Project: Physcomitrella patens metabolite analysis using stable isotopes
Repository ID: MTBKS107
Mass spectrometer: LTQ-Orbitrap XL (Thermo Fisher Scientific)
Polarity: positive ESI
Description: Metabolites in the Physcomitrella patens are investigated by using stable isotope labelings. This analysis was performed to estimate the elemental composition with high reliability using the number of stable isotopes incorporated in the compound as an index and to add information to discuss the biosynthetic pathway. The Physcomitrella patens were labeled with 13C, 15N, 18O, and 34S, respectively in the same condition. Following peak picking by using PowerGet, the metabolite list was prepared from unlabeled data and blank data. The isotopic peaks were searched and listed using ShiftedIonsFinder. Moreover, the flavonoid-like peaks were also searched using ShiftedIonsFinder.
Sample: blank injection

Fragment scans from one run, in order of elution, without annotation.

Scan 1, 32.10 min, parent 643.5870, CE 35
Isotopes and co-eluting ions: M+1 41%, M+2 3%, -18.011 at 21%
m/z (Th)   abundance
=====================
266.8237   67
281.9933   49
317.0926   57
324.7365   135
356.1117   91
361.0118   118
372.2159   131
407.2114   63
427.2773   43
440.8904   80
493.6943   103
513.0942   55
514.0624   53
531.4294   100
549.3156   287
581.9334   52
583.9630   155
599.3647   37
615.3094   334
618.8820   52
619.5471   57
625.3355   999
626.0366   168
626.9941   188
641.7099   48

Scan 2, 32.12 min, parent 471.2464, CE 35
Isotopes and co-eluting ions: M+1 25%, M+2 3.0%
m/z (Th)   abundance
=====================
176.9800   137
215.9667   50
217.9667   918
384.1286   70
425.0981   35
428.0199   70
429.3882   230
430.0468   999
431.0475   41
445.5436   35
446.6766   116

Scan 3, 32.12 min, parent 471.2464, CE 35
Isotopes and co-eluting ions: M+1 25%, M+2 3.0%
m/z (Th)   abundance
=====================
176.9717   81
217.9974   419
219.0215   202
219.8921   30
229.0188   69
243.1104   89
270.1651   34
385.0533   67
425.2909   37
426.1277   33
430.1829   480
431.1166   999
447.1207   65
448.0591   222
448.8151   75

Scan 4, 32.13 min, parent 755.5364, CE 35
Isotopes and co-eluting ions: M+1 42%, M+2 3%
m/z (Th)   abundance
=====================
347.0268   35
370.9883   117
463.2155   45
501.7649   183
514.7434   77
616.1026   60
667.8781   68
672.5142   60
675.3942   42
680.0606   34
692.0815   54
695.0696   72
696.3203   202
699.5991   66
708.6606   74
709.5246   52
712.9811   62
713.8032   999
714.4651   47
719.1437   88
724.4762   59
725.6700   53
730.0258   88
731.2159   147
736.4943   150
737.3152   189
740.0562   82
748.6166   33

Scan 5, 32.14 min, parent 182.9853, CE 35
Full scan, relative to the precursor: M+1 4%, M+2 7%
m/z (Th)   abundance
=====================
123.0928   40
139.0969   77
141.9664   999

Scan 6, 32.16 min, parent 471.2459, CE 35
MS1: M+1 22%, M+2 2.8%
m/z (Th)   abundance
=====================
177.0904   121
195.0060   32
215.9547   42
217.9828   757
384.1011   63
424.8447   33
427.9348   58
429.9513   999
431.0092   49
445.9758   48
447.0914   173
447.8020   107

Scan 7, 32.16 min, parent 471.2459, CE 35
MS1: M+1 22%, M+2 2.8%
m/z (Th)   abundance
=====================
177.0338   85
178.0054   45
194.8825   33
218.0017   400
218.9454   272
229.0647   48
242.8991   73
385.1729   64
430.1143   363
431.0119   999
447.4217   155

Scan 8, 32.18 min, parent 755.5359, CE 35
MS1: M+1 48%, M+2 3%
m/z (Th)   abundance
=====================
382.2770   31
443.6703   58
461.4706   124
502.2521   154
662.8928   35
673.8136   53
675.4742   36
694.7610   77
696.1812   207
714.0224   999
714.6846   37
731.3437   151
737.5136   56

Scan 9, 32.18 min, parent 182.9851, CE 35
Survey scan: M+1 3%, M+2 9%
m/z (Th)   abundance
=====================
123.0936   41
139.0769   79
141.9426   999

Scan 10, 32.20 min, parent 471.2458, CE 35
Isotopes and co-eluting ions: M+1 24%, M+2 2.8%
m/z (Th)   abundance
=====================
176.9707   144
194.9095   40
216.0286   48
217.9370   957
384.1299   83
424.9962   37
427.9688   72
429.4209   223
430.0460   999
430.9344   44
445.5383   42
447.2461   353

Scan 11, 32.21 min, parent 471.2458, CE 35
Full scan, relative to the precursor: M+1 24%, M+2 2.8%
m/z (Th)   abundance
=====================
176.9411   104
177.9251   45
194.8866   31
217.8958   478
218.9736   278
229.0561   64
243.0450   38
247.7506   35
385.2277   57
416.2707   37
425.1951   41
430.1340   261
431.0081   999
447.8717   165
448.7965   136

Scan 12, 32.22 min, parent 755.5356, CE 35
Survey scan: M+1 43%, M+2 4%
m/z (Th)   abundance
=====================
320.8520   36
353.9853   84
441.8611   85
448.7130   134
469.3087   63
475.2599   211
501.9534   212
596.1538   126
639.7639   37
643.6764   113
654.4164   180
668.0087   113
686.3124   72
695.0950   101
696.0943   286
699.3447   80
709.3914   160
713.1107   844
714.0281   999
714.6817   75
718.0899   65
731.6401   117
737.5845   400

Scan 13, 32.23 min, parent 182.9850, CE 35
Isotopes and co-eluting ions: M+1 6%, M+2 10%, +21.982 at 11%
m/z (Th)   abundance
=====================
123.1653   40
139.0208   84
141.9795   999

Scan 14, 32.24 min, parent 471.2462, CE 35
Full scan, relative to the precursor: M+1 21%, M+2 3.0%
m/z (Th)   abundance
=====================
176.9798   136
194.9316   42
216.0130   43
217.9516   916
384.1171   92
428.0157   47
429.3824   211
430.0210   999
431.1222   83
445.2708   32
446.4761   93

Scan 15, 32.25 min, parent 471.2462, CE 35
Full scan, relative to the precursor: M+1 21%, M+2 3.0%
m/z (Th)   abundance
=====================
173.0889   45
176.9779   90
177.9741   36
195.0044   32
217.9632   588
219.0153   259
228.9882   96
234.0514   32
243.1293   94
247.7646   44
385.2132   89
425.2261   44
426.0312   30
430.1078   515
431.0899   999
445.8035   30
447.3934   117
448.0064   67
448.7635   202

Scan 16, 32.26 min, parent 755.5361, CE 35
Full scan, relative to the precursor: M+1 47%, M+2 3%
m/z (Th)   abundance
=====================
267.2329   50
461.0834   70
500.3266   83
502.0266   51
538.5043   46
639.5605   36
655.5418   39
681.9673   48
695.0626   82
695.9136   435
699.4722   37
701.4532   37
708.3741   74
709.4218   40
714.1581   999
730.7104   54
731.7748   234
735.6821   117
737.3708   144
739.5250   63
746.3458   71
747.2527   70

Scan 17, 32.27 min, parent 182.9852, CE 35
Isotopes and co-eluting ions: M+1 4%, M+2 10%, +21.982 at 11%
m/z (Th)   abundance
=====================
123.1512   39
139.0421   80
141.9858   999

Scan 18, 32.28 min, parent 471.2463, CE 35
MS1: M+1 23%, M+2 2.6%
m/z (Th)   abundance
=====================
176.9461   120
215.9791   45
217.9789   758
384.1468   66
427.9965   54
429.9268   999
445.5320   33
447.0645   141
447.7676   119

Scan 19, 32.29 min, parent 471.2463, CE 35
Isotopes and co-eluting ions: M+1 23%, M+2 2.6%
m/z (Th)   abundance
=====================
177.0275   80
194.9688   32
217.9420   470
219.0021   275
229.0991   91
243.1645   76
271.0897   43
385.1383   33
412.2548   34
425.0133   82
426.1175   30
430.2195   421
431.0644   999
446.7498   87
447.8316   127
448.6883   172
457.1454   39

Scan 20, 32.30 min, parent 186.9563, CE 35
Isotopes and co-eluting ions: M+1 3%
m/z (Th)   abundance
=====================
97.0403    158
115.0066   290
125.0233   215
128.9440   98
143.0289   242
145.9237   999
163.9260   69

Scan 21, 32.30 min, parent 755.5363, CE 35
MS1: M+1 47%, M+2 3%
m/z (Th)   abundance
=====================
249.1569   47
425.3748   111
461.3329   126
501.5164   87
502.3069   156
655.3912   98
667.5248   62
672.0107   59
695.9189   284
698.4093   95
699.3749   141
713.0159   199
714.0931   999
730.6266   65
731.3192   136
731.9561   68
737.3463   328
739.4853   55
742.5639   38
747.6680   34

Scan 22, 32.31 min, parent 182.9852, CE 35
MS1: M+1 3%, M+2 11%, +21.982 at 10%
m/z (Th)   abundance
=====================
139.0352   91
142.0061   999

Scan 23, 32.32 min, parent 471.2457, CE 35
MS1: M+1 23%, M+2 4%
m/z (Th)   abundance
=====================
176.9822   120
215.9568   42
217.9957   766
384.1732   69
428.0571   56
429.9222   999
447.1011   181
447.8592   78

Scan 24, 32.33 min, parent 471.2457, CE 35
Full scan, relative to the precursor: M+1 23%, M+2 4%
m/z (Th)   abundance
=====================
173.0350   38
176.9799   104
178.0344   51
195.0227   38
217.9827   527
219.0157   218
219.8838   36
228.2683   32
229.0371   109
242.1438   37
242.9830   89
247.1524   33
270.2241   36
385.1200   55
425.3028   34
426.1200   34
430.1734   525
431.0624   999
446.7245   39
448.5466   162
456.9579   35

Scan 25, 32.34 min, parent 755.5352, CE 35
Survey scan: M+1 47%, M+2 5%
m/z (Th)   abundance
=====================
219.2077   135
273.1872   98
337.3435   269
421.4650   71
422.4138   72
444.1101   136
455.4492   63
467.1275   132
502.2986   218
591.3150   344
596.2875   175
655.9830   88
668.2380   72
675.2256   53
686.3013   76
690.1706   413
696.1247   780
706.6480   53
710.5190   118
713.1541   210
714.1972   876
722.6763   308
730.8281   113
735.0652   130
736.0923   306
737.0827   999
738.2993   132
750.2549   60

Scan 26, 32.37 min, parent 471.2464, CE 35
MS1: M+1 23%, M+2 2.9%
m/z (Th)   abundance
=====================
176.9886   136
195.0592   40
215.9589   55
217.9687   944
384.1463   83
428.0077   61
429.4002   231
430.0887   999
431.1571   41
445.6534   48
447.3175   357

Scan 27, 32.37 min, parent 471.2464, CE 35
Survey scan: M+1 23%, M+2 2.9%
m/z (Th)   abundance
=====================
176.9565   83
217.9249   507
218.9642   245
229.0811   127
229.9693   37
243.0358   84
271.2700   36
383.9471   34
425.0815   43
430.0227   456
431.0171   999
446.3412   53
447.4132   100
448.4183   277

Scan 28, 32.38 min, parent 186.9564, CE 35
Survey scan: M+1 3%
m/z (Th)   abundance
=====================
97.0455    151
114.9890   320
124.9962   233
129.0109   84
142.9587   237
145.9601   999
163.8891   84

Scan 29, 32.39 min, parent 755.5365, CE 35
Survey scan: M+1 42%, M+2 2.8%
m/z (Th)   abundance
=====================
302.3378   114
444.0744   163
472.4954   45
502.1706   131
514.2987   47
541.6551   63
551.3766   124
593.6304   57
594.2348   70
623.0891   49
640.7708   46
667.0495   127
668.3705   139
672.1705   112
686.4524   46
687.6725   85
696.0204   999
698.8528   98
709.2350   36
713.8764   976
714.6172   62
719.1147   164
719.8688   96
722.2658   47
731.2896   190
731.9539   160
737.1144   168
737.9224   193

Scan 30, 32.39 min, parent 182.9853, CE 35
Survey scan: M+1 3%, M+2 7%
m/z (Th)   abundance
=====================
139.0932   61
141.9915   999
